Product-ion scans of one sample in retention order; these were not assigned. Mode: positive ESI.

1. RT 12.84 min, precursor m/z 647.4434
165.0541 : 1; 190.1225 : 1; 211.0579 : 1; 213.0780 : 2; 245.1213 : 2; 262.2514 : 1; 286.1438 : 2; 304.1512 : 2; 376.3938 : 3; 423.1985 : 8; 424.2023 : 2; 461.2506 : 2; 462.2509 : 1; 479.2574 : 2; 535.3243 : 27; 536.3277 : 8; 537.3372 : 3; 591.3912 : 3; 633.6339 : 1; 644.5481 : 3; 645.5461 : 2; 647.4489 : 100

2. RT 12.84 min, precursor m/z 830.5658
249.1127 : 4; 260.1644 : 5; 270.1484 : 4; 277.1077 : 8; 278.1061 : 4; 295.1187 : 14; 306.1693 : 6; 332.1469 : 5; 334.1640 : 19; 352.1775 : 4; 353.1749 : 4; 374.1669 : 4; 575.3561 : 4; 658.4285 : 8; 710.5309 : 4; 718.4461 : 7; 768.5383 : 11; 769.5428 : 6; 770.5522 : 13; 771.5585 : 9; 828.5607 : 55; 830.5738 : 100

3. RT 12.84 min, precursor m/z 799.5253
97.0336 : 3; 127.0424 : 3; 205.1613 : 4; 300.2955 : 4; 313.2777 : 9; 314.2743 : 5; 355.2872 : 3; 475.3220 : 3; 497.3106 : 29; 498.3097 : 15; 499.3025 : 3; 513.4324 : 4; 543.2911 : 11; 585.1249 : 4; 648.4498 : 7; 796.6820 : 4; 797.5397 : 3; 797.6263 : 4; 797.7246 : 5; 799.5324 : 100

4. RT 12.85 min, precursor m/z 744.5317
118.1225 : 10; 122.0983 : 10; 123.0971 : 8; 205.0866 : 7; 207.1325 : 9; 251.0901 : 23; 252.0944 : 9; 290.1371 : 10; 309.1555 : 8; 460.2623 : 8; 463.2298 : 10; 520.2943 : 8; 523.2328 : 7; 575.3575 : 10; 630.3953 : 13; 631.3963 : 13; 632.4072 : 32; 633.4073 : 14; 684.5146 : 8; 687.4735 : 10; 742.5212 : 61; 744.5390 : 100

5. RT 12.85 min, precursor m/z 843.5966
128.1038 : 11; 133.0793 : 7; 137.0993 : 7; 217.1028 : 20; 255.2382 : 8; 277.1672 : 8; 305.1056 : 12; 323.1582 : 15; 333.0954 : 10; 352.1131 : 11; 366.1572 : 7; 436.2542 : 8; 565.2828 : 8; 570.3801 : 9; 671.4533 : 14; 783.5782 : 37; 784.5870 : 24; 785.5880 : 8; 839.5269 : 10; 840.5393 : 8; 841.5712 : 9; 843.5994 : 100

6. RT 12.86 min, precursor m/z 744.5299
122.0976 : 17; 205.0863 : 34; 207.1021 : 14; 223.0954 : 12; 233.0791 : 23; 234.1518 : 10; 251.0910 : 79; 253.1004 : 10; 269.1005 : 17; 518.2731 : 12; 520.2898 : 10; 554.3605 : 8; 575.3590 : 17; 630.3962 : 17; 631.4006 : 18; 632.4137 : 25; 633.4140 : 11; 635.3725 : 9; 687.4785 : 27; 688.4794 : 12; 742.5214 : 96; 744.5366 : 100

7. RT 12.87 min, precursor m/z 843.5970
122.0955 : 21; 123.0991 : 9; 217.1069 : 17; 262.1184 : 8; 277.1453 : 8; 305.1501 : 9; 306.1320 : 10; 323.1616 : 28; 324.1599 : 8; 351.1045 : 9; 435.2813 : 10; 537.3504 : 12; 671.4512 : 17; 672.4565 : 14; 731.4733 : 11; 762.5896 : 8; 783.5842 : 25; 784.5863 : 20; 789.5985 : 9; 840.7491 : 9; 841.6624 : 8; 843.6060 : 100

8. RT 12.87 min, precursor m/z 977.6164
146.1170 : 13; 218.1307 : 6; 351.1597 : 6; 364.3188 : 5; 386.2413 : 7; 424.2455 : 6; 461.2446 : 9; 475.2508 : 9; 517.2626 : 27; 517.3361 : 7; 518.2646 : 18; 535.2628 : 10; 651.3273 : 5; 678.3401 : 10; 679.3568 : 8; 700.6896 : 6; 935.6458 : 6; 973.6661 : 12; 974.6461 : 7; 974.7069 : 10; 975.7562 : 6; 977.6266 : 100

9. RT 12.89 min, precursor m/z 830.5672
260.1642 : 3; 270.1494 : 3; 277.1062 : 6; 288.1611 : 7; 295.1176 : 10; 304.1574 : 3; 306.1694 : 5; 316.1548 : 7; 334.1651 : 18; 335.1688 : 3; 337.1270 : 4; 352.1741 : 5; 546.3040 : 3; 658.4279 : 6; 659.4288 : 4; 710.5357 : 3; 718.4528 : 7; 719.4601 : 3; 770.5577 : 18; 771.5587 : 6; 828.5569 : 16; 830.5756 : 100

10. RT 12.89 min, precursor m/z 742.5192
177.0901 : 7; 189.0913 : 6; 205.0862 : 32; 223.0967 : 9; 233.0809 : 18; 251.0911 : 100; 252.0922 : 14; 269.1024 : 21; 381.2254 : 11; 463.2289 : 7; 518.2766 : 6; 553.3720 : 8; 554.3767 : 8; 572.3906 : 6; 575.3561 : 18; 630.3979 : 21; 631.3958 : 6; 632.4103 : 14; 635.3754 : 13; 684.5165 : 6; 687.4776 : 23; 742.5233 : 87

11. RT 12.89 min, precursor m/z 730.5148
206.0882 : 9; 220.1328 : 9; 230.1151 : 11; 233.0835 : 10; 248.1225 : 13; 251.0934 : 11; 252.0958 : 14; 269.1015 : 14; 271.1103 : 10; 276.1308 : 11; 294.1316 : 26; 295.1404 : 12; 391.2814 : 11; 417.2995 : 25; 477.3135 : 33; 478.3183 : 9; 479.3209 : 11; 666.5321 : 11; 673.4737 : 9; 728.0057 : 23; 728.5127 : 17; 730.5233 : 100

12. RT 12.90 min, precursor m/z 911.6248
146.1201 : 10; 293.1712 : 16; 341.2193 : 11; 354.1694 : 9; 358.1622 : 11; 369.2123 : 9; 379.1942 : 9; 387.2297 : 9; 415.2227 : 29; 477.3175 : 28; 478.3135 : 9; 552.2729 : 13; 565.2401 : 21; 572.3893 : 10; 573.3918 : 10; 579.2605 : 14; 606.2461 : 9; 607.2567 : 19; 639.2810 : 15; 907.6721 : 10; 909.6442 : 10; 911.6348 : 100

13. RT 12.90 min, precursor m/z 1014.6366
108.8472 : 7; 183.1203 : 13; 349.1257 : 23; 350.1282 : 11; 367.1366 : 7; 370.2013 : 15; 394.1931 : 7; 398.1927 : 12; 406.1830 : 10; 416.2052 : 16; 417.1897 : 11; 434.2172 : 9; 446.1797 : 7; 650.4223 : 8; 895.6016 : 7; 933.6822 : 7; 954.6172 : 17; 955.6241 : 17; 956.6558 : 8; 1011.6898 : 7; 1012.7000 : 19; 1014.6487 : 100

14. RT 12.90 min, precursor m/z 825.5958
288.1586 : 44; 306.1665 : 26; 316.1537 : 21; 332.1480 : 36; 334.1660 : 80; 335.1687 : 28; 352.1740 : 28; 464.2953 : 27; 477.3121 : 26; 523.3244 : 24; 598.4072 : 24; 656.4192 : 21; 658.4287 : 40; 661.4565 : 23; 710.5300 : 25; 716.4324 : 20; 718.4510 : 23; 768.5392 : 26; 769.5408 : 20; 770.5602 : 70; 823.5427 : 31; 825.5861 : 100

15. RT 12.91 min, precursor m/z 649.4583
149.0586 : 6; 167.0677 : 5; 177.0529 : 4; 195.0651 : 8; 213.0751 : 31; 214.0770 : 6; 231.0907 : 3; 264.2685 : 4; 305.1708 : 4; 365.1914 : 6; 376.3924 : 5; 423.1979 : 7; 425.2106 : 3; 477.3184 : 10; 535.3232 : 15; 536.3251 : 5; 537.3381 : 12; 589.4424 : 11; 590.4426 : 5; 632.6323 : 4; 647.4470 : 44; 649.4611 : 100

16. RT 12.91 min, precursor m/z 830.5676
270.1472 : 5; 277.1049 : 16; 288.1565 : 10; 295.1156 : 11; 306.1706 : 4; 316.1555 : 4; 332.1469 : 3; 334.1648 : 12; 335.1677 : 4; 337.1262 : 3; 352.1762 : 4; 374.1536 : 4; 598.4016 : 3; 658.4280 : 4; 710.5259 : 3; 718.4461 : 5; 770.5516 : 13; 771.5560 : 5; 772.5483 : 3; 826.5991 : 4; 828.5602 : 20; 830.5748 : 100

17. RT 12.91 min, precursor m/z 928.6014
118.1230 : 5; 122.0955 : 10; 128.1040 : 4; 146.1176 : 4; 308.1633 : 4; 326.1726 : 7; 327.1828 : 5; 344.1865 : 9; 354.1683 : 4; 372.1815 : 11; 390.1926 : 8; 391.1912 : 6; 408.2090 : 6; 486.2820 : 4; 696.4462 : 5; 757.4785 : 4; 868.5935 : 13; 869.6025 : 6; 871.5657 : 4; 925.6349 : 5; 926.6658 : 7; 928.6080 : 100

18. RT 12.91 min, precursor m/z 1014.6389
204.1621 : 7; 331.1156 : 10; 349.1283 : 32; 352.1867 : 15; 370.1605 : 7; 375.1812 : 7; 398.2002 : 13; 399.1982 : 9; 402.2008 : 9; 407.1819 : 8; 416.2037 : 12; 417.2099 : 11; 446.1956 : 8; 589.8668 : 7; 705.4182 : 7; 901.5934 : 7; 954.6141 : 11; 955.6493 : 17; 956.6559 : 16; 1010.6698 : 7; 1012.6912 : 13; 1014.6447 : 100

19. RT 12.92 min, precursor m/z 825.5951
260.1640 : 14; 288.1581 : 36; 332.1457 : 15; 334.1644 : 51; 350.1608 : 12; 352.1745 : 22; 477.3160 : 24; 486.3528 : 35; 556.3298 : 12; 658.4301 : 41; 659.4395 : 19; 661.4578 : 20; 710.5317 : 12; 718.4423 : 26; 768.5422 : 19; 769.5425 : 18; 770.5464 : 52; 771.5539 : 15; 822.6681 : 15; 823.5342 : 14; 823.5999 : 17; 825.5905 : 100

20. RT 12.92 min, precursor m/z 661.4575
133.0943 : 6; 161.0957 : 6; 205.0820 : 6; 223.0992 : 5; 244.1367 : 7; 251.0900 : 7; 269.1034 : 21; 308.1573 : 5; 381.2202 : 11; 391.2533 : 6; 436.2669 : 5; 437.2152 : 5; 477.3100 : 23; 490.3219 : 9; 549.3339 : 12; 550.3423 : 11; 657.3281 : 6; 658.4950 : 8; 659.4795 : 18; 661.4623 : 100

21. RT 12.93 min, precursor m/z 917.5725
305.1063 : 8; 321.1312 : 7; 333.0987 : 10; 351.1050 : 7; 521.2551 : 8; 522.2573 : 10; 552.2719 : 13; 553.2765 : 12; 565.2426 : 25; 579.2573 : 42; 580.2625 : 15; 606.2443 : 14; 607.2540 : 30; 639.2777 : 27; 640.2830 : 15; 799.5517 : 12; 858.5449 : 8; 885.5556 : 12; 886.5475 : 11; 914.5933 : 12; 915.6188 : 28; 917.5786 : 100

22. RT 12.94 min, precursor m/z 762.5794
217.1181 : 9; 234.1464 : 6; 288.1286 : 6; 306.1294 : 12; 336.2170 : 7; 362.2021 : 13; 380.1983 : 11; 464.2761 : 7; 538.3354 : 25; 539.3362 : 10; 604.4458 : 12; 606.4673 : 8; 649.4017 : 6; 650.4561 : 33; 651.4665 : 9; 702.5341 : 7; 743.6337 : 7; 759.4221 : 7; 759.5900 : 9; 760.5202 : 24; 760.6172 : 9; 762.5884 : 100

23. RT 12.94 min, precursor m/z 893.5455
146.1170 : 12; 233.1888 : 9; 267.2035 : 7; 359.0250 : 7; 429.2657 : 8; 433.2283 : 9; 539.2404 : 100; 540.2408 : 33; 541.2425 : 7; 551.3441 : 7; 556.2298 : 10; 567.3451 : 11; 615.2504 : 8; 616.2538 : 9; 834.6069 : 11; 848.3591 : 11; 889.6981 : 9; 890.6194 : 7; 890.6796 : 13; 891.6019 : 7; 891.6596 : 18; 893.5491 : 58

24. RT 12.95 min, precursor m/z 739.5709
187.0745 : 15; 205.0863 : 31; 233.0804 : 33; 251.0910 : 47; 269.1012 : 100; 270.1086 : 17; 280.1547 : 16; 290.1362 : 24; 306.1323 : 20; 308.1498 : 66; 381.2253 : 26; 382.2249 : 26; 460.2656 : 14; 493.3479 : 15; 550.4109 : 17; 572.3948 : 33; 630.3954 : 22; 632.4065 : 28; 665.4931 : 23; 684.5151 : 27; 737.5007 : 16; 739.5638 : 17

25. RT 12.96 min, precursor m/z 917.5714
321.1304 : 9; 351.1084 : 12; 503.2426 : 10; 521.2523 : 9; 547.2375 : 8; 552.2719 : 29; 565.2437 : 25; 566.2513 : 13; 579.2602 : 60; 580.2652 : 36; 606.2464 : 12; 607.2552 : 40; 608.2561 : 17; 639.2817 : 38; 640.2826 : 16; 857.6140 : 9; 858.5652 : 10; 885.5510 : 15; 886.5570 : 10; 914.5985 : 15; 915.6198 : 21; 917.5834 : 100

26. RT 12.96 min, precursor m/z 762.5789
179.1110 : 10; 306.1353 : 25; 318.2080 : 9; 324.1438 : 11; 334.1212 : 9; 362.1966 : 15; 418.2594 : 8; 426.2128 : 14; 436.2548 : 8; 493.3281 : 8; 494.3429 : 18; 495.3372 : 8; 538.3327 : 12; 606.4720 : 10; 650.4608 : 34; 759.5345 : 8; 759.6135 : 10; 759.6591 : 8; 760.5324 : 12; 760.7382 : 8; 760.8663 : 9; 762.5850 : 100

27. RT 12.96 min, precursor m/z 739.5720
177.0917 : 15; 205.0874 : 15; 233.0781 : 20; 244.1331 : 34; 251.0896 : 55; 262.1423 : 20; 269.1024 : 100; 280.1474 : 15; 288.1221 : 17; 290.1383 : 25; 305.1757 : 17; 306.1304 : 20; 308.1484 : 58; 381.2254 : 49; 442.2567 : 19; 493.3482 : 25; 572.3906 : 56; 632.4098 : 29; 665.4980 : 17; 682.5052 : 17; 684.5168 : 80; 737.4955 : 15

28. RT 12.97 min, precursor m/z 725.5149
159.0767 : 14; 187.0727 : 11; 228.0839 : 12; 233.0797 : 30; 250.1398 : 12; 251.0911 : 34; 252.0922 : 17; 262.1459 : 14; 269.1020 : 100; 270.1049 : 15; 280.1507 : 11; 294.2067 : 11; 308.1480 : 34; 381.2257 : 19; 382.2238 : 15; 420.2740 : 10; 453.3307 : 11; 493.3315 : 10; 493.3628 : 15; 722.4962 : 10; 722.5973 : 9; 723.4879 : 13

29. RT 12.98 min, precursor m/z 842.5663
122.0965 : 7; 146.1181 : 5; 272.1629 : 4; 282.1474 : 5; 300.1609 : 12; 318.1706 : 16; 319.1736 : 4; 328.1558 : 10; 346.1669 : 21; 347.1670 : 11; 364.1792 : 11; 365.1767 : 5; 390.2005 : 4; 587.3613 : 4; 610.4102 : 4; 670.4234 : 11; 722.5292 : 4; 723.5424 : 4; 730.4572 : 6; 782.5531 : 18; 783.5609 : 6; 842.5778 : 100

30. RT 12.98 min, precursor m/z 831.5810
231.1057 : 8; 249.1112 : 6; 259.0986 : 7; 277.1073 : 24; 295.1179 : 22; 332.1514 : 9; 334.1657 : 18; 335.1930 : 5; 337.1316 : 9; 658.4593 : 8; 661.3876 : 6; 719.4710 : 12; 720.4792 : 7; 768.5353 : 7; 770.5471 : 9; 771.5645 : 9; 773.5145 : 7; 774.5325 : 6; 828.5612 : 27; 829.6017 : 55; 829.7479 : 7; 831.5933 : 100

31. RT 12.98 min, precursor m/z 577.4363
142.9427 : 4; 237.1503 : 4; 253.1463 : 5; 275.2373 : 4; 276.2552 : 4; 292.2738 : 4; 295.1888 : 20; 296.1921 : 5; 307.1747 : 4; 382.3260 : 5; 452.3784 : 4; 542.4355 : 4; 553.8527 : 4; 558.5037 : 3; 560.5058 : 5; 561.5183 : 6; 561.9702 : 4; 574.3954 : 8; 575.3763 : 3; 575.4256 : 5; 575.5344 : 5; 577.4449 : 100

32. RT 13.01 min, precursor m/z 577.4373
237.1511 : 2; 246.2230 : 2; 274.2552 : 2; 277.7000 : 2; 287.2793 : 2; 295.1867 : 27; 296.1922 : 3; 535.3958 : 4; 536.3969 : 1; 560.4981 : 4; 574.4274 : 1; 574.5254 : 2; 575.3539 : 2; 575.4265 : 3; 577.4448 : 100

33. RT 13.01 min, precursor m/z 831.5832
231.1008 : 10; 249.1139 : 19; 259.0942 : 15; 260.0930 : 7; 260.1656 : 6; 277.1069 : 30; 278.1064 : 15; 288.1589 : 9; 295.1181 : 60; 332.1521 : 8; 334.1656 : 12; 337.1299 : 8; 497.3069 : 7; 550.2601 : 6; 719.4747 : 14; 720.4713 : 9; 769.5349 : 7; 770.5515 : 12; 773.5209 : 7; 828.5602 : 21; 829.5906 : 52; 831.5945 : 100

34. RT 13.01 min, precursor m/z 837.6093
254.1526 : 14; 272.1629 : 13; 277.1068 : 11; 295.1181 : 23; 300.1599 : 52; 318.1703 : 32; 328.1542 : 32; 346.1660 : 100; 347.1708 : 12; 364.1756 : 28; 476.2987 : 13; 498.2785 : 12; 610.4081 : 11; 670.4307 : 27; 722.5433 : 12; 730.4502 : 13; 782.5547 : 52; 783.5530 : 11; 833.5335 : 25; 834.5503 : 29; 835.5662 : 19; 837.6054 : 17

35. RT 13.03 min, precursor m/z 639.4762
151.0748 : 17; 179.0702 : 30; 180.0709 : 6; 189.0533 : 5; 197.0795 : 11; 207.0645 : 16; 225.0755 : 100; 226.0766 : 14; 243.0873 : 6; 264.1203 : 9; 282.1377 : 5; 337.2018 : 7; 355.2058 : 11; 356.2170 : 4; 397.7942 : 4; 467.3326 : 32; 468.3376 : 11; 488.2506 : 4; 502.1293 : 4

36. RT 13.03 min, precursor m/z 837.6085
254.1513 : 15; 272.1654 : 11; 282.1482 : 19; 284.1629 : 9; 300.1595 : 49; 318.1699 : 52; 328.1522 : 21; 346.1635 : 100; 347.1671 : 11; 364.1748 : 41; 558.3021 : 10; 610.4077 : 10; 648.4395 : 11; 670.4216 : 19; 722.5420 : 17; 730.4476 : 13; 782.5564 : 52; 783.5624 : 10; 833.5381 : 11; 834.5425 : 14; 835.5639 : 22; 837.6140 : 11

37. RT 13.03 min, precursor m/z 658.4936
151.0739 : 9; 179.0700 : 22; 197.0793 : 19; 207.0652 : 16; 225.0745 : 100; 226.0798 : 9; 355.2125 : 8; 377.1950 : 15; 419.2051 : 8; 432.2374 : 8; 434.2520 : 8; 437.2133 : 32; 467.3344 : 19; 468.3361 : 7; 489.3171 : 19; 544.3635 : 7; 546.3756 : 11; 549.3389 : 65; 550.3416 : 17; 601.4421 : 16; 656.4846 : 33; 658.5001 : 42

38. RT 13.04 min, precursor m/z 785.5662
122.0985 : 7; 146.1161 : 67; 147.1186 : 10; 150.1304 : 8; 261.1338 : 7; 314.2712 : 7; 370.0722 : 13; 386.0662 : 12; 388.0834 : 7; 390.0754 : 10; 500.2092 : 8; 501.2059 : 9; 542.2128 : 8; 560.2365 : 11; 673.3737 : 9; 695.5131 : 10; 781.6609 : 9; 782.4659 : 10; 782.5304 : 8; 783.5638 : 13; 783.6553 : 9; 785.5720 : 100

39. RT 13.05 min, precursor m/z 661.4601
133.0642 : 1; 161.0601 : 2; 179.0704 : 6; 189.0540 : 3; 197.0812 : 3; 207.0647 : 10; 225.0767 : 29; 226.0792 : 4; 243.0850 : 2; 377.1931 : 7; 378.1935 : 3; 437.2147 : 9; 489.3183 : 12; 490.3217 : 4; 546.3772 : 2; 549.3409 : 16; 550.3464 : 5; 601.4435 : 12; 602.4459 : 4; 658.5032 : 5; 659.5039 : 5; 661.4653 : 100

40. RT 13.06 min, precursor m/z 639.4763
133.0624 : 9; 151.0745 : 14; 161.0584 : 12; 165.1301 : 4; 179.0698 : 33; 189.0539 : 9; 197.0803 : 13; 207.0656 : 27; 208.0681 : 10; 225.0754 : 100; 226.0784 : 19; 243.0854 : 30; 244.0880 : 4; 264.1227 : 5; 265.1284 : 5; 282.1303 : 8; 337.1996 : 5; 355.2105 : 29; 356.2149 : 11; 467.3355 : 32; 468.3401 : 15

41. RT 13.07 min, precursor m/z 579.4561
105.0676 : 11; 111.0451 : 9; 133.0661 : 11; 133.1006 : 11; 145.1038 : 14; 147.0467 : 9; 151.0736 : 7; 153.1255 : 8; 161.0568 : 27; 162.0639 : 10; 179.0675 : 28; 189.0527 : 28; 207.0656 : 10; 225.0733 : 100; 243.0867 : 12; 274.2497 : 13; 331.2356 : 9; 355.2075 : 9; 454.7780 : 9; 542.4935 : 9; 560.4989 : 17; 576.5598 : 8

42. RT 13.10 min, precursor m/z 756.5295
118.1204 : 4; 122.0955 : 24; 150.0872 : 4; 246.1464 : 8; 256.1344 : 9; 274.1428 : 9; 275.1450 : 5; 292.1519 : 5; 302.1359 : 7; 313.2715 : 14; 314.2748 : 9; 320.1469 : 44; 321.1525 : 6; 335.2605 : 9; 472.2682 : 10; 584.3890 : 9; 585.3947 : 8; 644.4041 : 7; 645.4142 : 8; 696.5121 : 16; 697.5211 : 8; 756.5349 : 100

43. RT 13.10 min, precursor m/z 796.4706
150.0865 : 9; 320.1481 : 21; 321.1496 : 17; 347.2496 : 8; 373.0646 : 9; 382.0702 : 15; 400.0814 : 48; 402.0829 : 19; 450.2869 : 16; 512.2054 : 61; 513.2026 : 34; 514.2034 : 27; 515.2114 : 7; 624.3312 : 39; 625.3333 : 23; 626.3358 : 35; 627.3300 : 9; 738.4547 : 6; 792.7305 : 11; 793.5369 : 11; 794.5261 : 10; 796.4746 : 100

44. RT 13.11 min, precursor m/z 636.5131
133.0655 : 10; 150.0925 : 9; 151.0695 : 10; 161.0567 : 22; 179.0700 : 16; 189.0517 : 13; 192.1381 : 9; 207.0653 : 30; 208.0673 : 10; 218.1150 : 10; 225.0750 : 100; 226.0750 : 17; 236.1253 : 11; 243.0888 : 21; 264.1217 : 45; 265.1225 : 17; 282.1306 : 38; 337.1982 : 10; 355.2104 : 55; 394.2574 : 11; 467.3305 : 17; 633.4491 : 10

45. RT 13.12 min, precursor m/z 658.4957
133.0652 : 5; 151.0739 : 6; 161.0587 : 6; 179.0690 : 14; 207.0661 : 24; 225.0763 : 76; 226.0809 : 7; 355.2109 : 6; 377.1916 : 7; 416.2421 : 7; 434.2507 : 12; 435.2523 : 4; 437.2173 : 5; 467.3394 : 5; 489.3187 : 16; 490.3219 : 5; 546.3751 : 26; 547.3782 : 9; 549.3390 : 14; 601.4450 : 13; 602.4481 : 6; 658.5020 : 100

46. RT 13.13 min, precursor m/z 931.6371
305.1028 : 19; 323.1131 : 25; 362.1544 : 8; 363.1980 : 9; 390.1922 : 14; 432.2057 : 10; 451.2441 : 20; 521.3044 : 8; 563.3557 : 8; 676.5123 : 9; 819.5295 : 8; 869.6257 : 17; 870.6294 : 22; 871.6386 : 18; 872.6188 : 15; 927.6707 : 10; 928.6139 : 41; 928.6798 : 41; 929.1777 : 8; 929.6433 : 74; 929.7698 : 8; 931.6497 : 100

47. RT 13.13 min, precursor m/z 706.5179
336.2102 : 9; 337.2330 : 8; 380.2057 : 8; 392.2852 : 20; 408.2060 : 9; 436.2697 : 9; 437.2645 : 9; 438.2890 : 26; 439.3005 : 10; 448.3409 : 10; 449.3318 : 8; 492.3264 : 9; 548.3897 : 14; 550.4078 : 15; 551.4211 : 11; 594.3978 : 15; 595.3997 : 8; 703.4395 : 9; 703.4938 : 8; 704.4427 : 10; 704.5129 : 8; 706.5248 : 100

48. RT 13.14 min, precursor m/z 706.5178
157.0991 : 11; 177.0899 : 15; 214.1237 : 8; 220.1393 : 9; 260.1349 : 8; 265.1807 : 11; 290.2108 : 12; 336.2170 : 19; 380.2071 : 11; 392.2767 : 12; 436.2719 : 10; 438.2854 : 12; 448.3459 : 14; 472.3657 : 8; 492.3314 : 14; 548.3995 : 9; 550.4110 : 23; 551.4107 : 12; 594.3987 : 12; 604.4614 : 9; 703.5002 : 8; 706.5262 : 100

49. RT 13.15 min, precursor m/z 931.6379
259.0939 : 8; 305.1028 : 10; 306.1154 : 8; 323.1123 : 21; 326.1743 : 12; 362.1598 : 8; 372.1798 : 18; 373.1894 : 7; 390.1826 : 11; 461.2964 : 7; 563.3760 : 8; 633.4565 : 7; 757.5473 : 8; 809.6115 : 8; 868.6562 : 9; 869.6155 : 14; 871.6305 : 14; 874.6058 : 8; 927.6737 : 16; 928.6865 : 52; 929.6371 : 50; 931.6502 : 100

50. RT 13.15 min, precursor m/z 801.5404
125.0994 : 5; 134.0989 : 5; 313.2793 : 10; 356.0764 : 4; 361.2277 : 4; 361.2768 : 6; 402.0763 : 9; 403.0858 : 6; 450.2803 : 4; 497.3098 : 22; 498.3112 : 6; 514.2136 : 7; 515.2106 : 8; 545.3071 : 10; 626.3384 : 7; 627.3376 : 5; 690.4141 : 5; 797.4816 : 9; 798.4828 : 20; 799.4752 : 23; 799.6812 : 5; 801.5502 : 100

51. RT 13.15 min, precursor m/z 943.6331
122.0938 : 14; 146.1179 : 10; 285.1127 : 11; 293.1770 : 14; 309.1192 : 9; 315.1240 : 9; 337.1247 : 21; 349.1246 : 17; 377.1213 : 29; 451.1853 : 15; 461.2325 : 10; 525.2634 : 19; 646.3655 : 9; 881.6292 : 10; 882.6351 : 14; 883.6382 : 11; 884.5963 : 11; 884.6480 : 11; 885.6163 : 13; 887.5809 : 10; 941.6418 : 36; 943.6443 : 100

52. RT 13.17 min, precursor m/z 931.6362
259.0952 : 11; 277.1049 : 10; 287.0917 : 9; 289.2066 : 6; 305.1053 : 16; 323.1133 : 30; 324.1222 : 8; 326.1744 : 8; 345.1943 : 8; 354.1696 : 7; 362.1601 : 10; 372.1805 : 10; 380.1687 : 7; 756.5386 : 6; 868.6653 : 10; 869.6278 : 13; 871.6155 : 14; 927.6744 : 7; 928.6099 : 28; 928.6770 : 39; 929.6475 : 49; 931.6469 : 100

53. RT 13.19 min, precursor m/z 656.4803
133.0633 : 8; 179.0714 : 21; 207.0656 : 29; 225.0766 : 76; 226.0780 : 8; 243.0847 : 15; 302.0980 : 8; 320.1037 : 10; 377.1906 : 12; 432.2351 : 15; 434.2503 : 22; 467.3377 : 11; 489.3181 : 28; 517.2549 : 10; 544.3622 : 25; 545.3655 : 13; 546.3746 : 19; 547.3701 : 8; 549.3358 : 31; 601.4446 : 13; 653.5809 : 12; 656.4858 : 100

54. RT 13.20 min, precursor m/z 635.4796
105.0679 : 3; 119.0501 : 4; 179.0742 : 3; 190.1201 : 3; 195.0871 : 4; 207.0657 : 2; 225.0829 : 6; 280.1187 : 3; 282.1300 : 3; 295.1872 : 5; 353.2309 : 11; 354.2397 : 3; 355.2004 : 3; 467.3396 : 6; 505.3428 : 3; 552.8312 : 4; 593.4499 : 4; 632.4589 : 3; 633.4168 : 12; 633.5308 : 3; 633.6056 : 6; 635.4847 : 100

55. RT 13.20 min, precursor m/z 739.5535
130.1602 : 15; 222.1588 : 14; 228.1488 : 12; 260.1209 : 10; 302.2130 : 19; 458.2543 : 10; 463.3051 : 30; 467.3204 : 11; 487.3010 : 11; 570.3795 : 20; 575.4254 : 100; 576.4367 : 54; 577.4202 : 17; 682.5044 : 12; 736.0020 : 21; 736.4890 : 20; 737.5154 : 17; 737.6033 : 16

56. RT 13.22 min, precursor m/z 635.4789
207.0685 : 4; 225.0742 : 13; 295.1952 : 4; 308.2723 : 5; 311.1814 : 3; 353.2294 : 14; 593.4373 : 6; 594.4298 : 5; 633.1828 : 4; 633.4240 : 11; 633.6024 : 5; 635.4849 : 100

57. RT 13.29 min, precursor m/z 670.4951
122.0949 : 4; 193.0846 : 1; 294.1403 : 1; 316.1139 : 2; 334.1256 : 5; 335.1342 : 2; 429.2480 : 2; 446.2509 : 15; 447.2571 : 3; 503.3378 : 2; 558.3795 : 28; 559.3813 : 11; 560.3912 : 3; 563.3713 : 2; 585.7803 : 2; 655.5513 : 2; 668.0061 : 2; 668.6274 : 1; 670.5042 : 100

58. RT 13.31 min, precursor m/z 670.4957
118.1182 : 1; 122.0931 : 2; 123.0896 : 2; 129.0651 : 2; 239.0887 : 2; 316.1174 : 2; 334.1246 : 5; 335.1321 : 1; 428.2380 : 3; 429.2354 : 3; 446.2521 : 11; 447.2532 : 3; 448.2535 : 1; 558.3772 : 36; 559.3807 : 13; 560.3852 : 4; 666.4549 : 2; 667.5425 : 2; 670.5015 : 100

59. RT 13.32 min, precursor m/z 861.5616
217.1039 : 6; 241.0846 : 6; 259.0898 : 8; 269.0781 : 12; 293.1022 : 12; 293.1725 : 9; 305.1047 : 8; 306.1094 : 7; 311.1132 : 13; 312.1169 : 14; 333.0960 : 15; 351.1057 : 12; 549.2529 : 7; 581.2695 : 6; 633.3314 : 6; 689.4261 : 18; 691.4513 : 7; 801.5439 : 17; 803.5616 : 9; 858.6085 : 18; 859.5882 : 18; 861.5726 : 100

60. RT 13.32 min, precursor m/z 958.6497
267.1007 : 4; 303.1237 : 10; 321.1314 : 5; 331.1147 : 8; 349.1279 : 28; 350.1300 : 5; 367.1375 : 9; 368.1424 : 4; 370.1644 : 6; 377.2072 : 4; 404.1743 : 6; 423.1987 : 8; 438.2256 : 6; 846.5289 : 6; 896.6190 : 7; 898.6365 : 10; 899.6352 : 6; 901.5925 : 11; 902.6043 : 6; 955.6436 : 6; 956.6437 : 27; 958.6619 : 100

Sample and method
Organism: Cyanobacteria
Acquired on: maXis
Study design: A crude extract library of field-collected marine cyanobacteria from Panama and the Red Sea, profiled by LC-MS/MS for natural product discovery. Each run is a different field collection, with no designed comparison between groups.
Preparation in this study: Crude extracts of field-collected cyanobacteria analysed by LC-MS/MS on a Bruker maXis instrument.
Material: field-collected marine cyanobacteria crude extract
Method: maXis LC-MS/MS
Study: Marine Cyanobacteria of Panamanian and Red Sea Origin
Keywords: cyanobacteria
Accession: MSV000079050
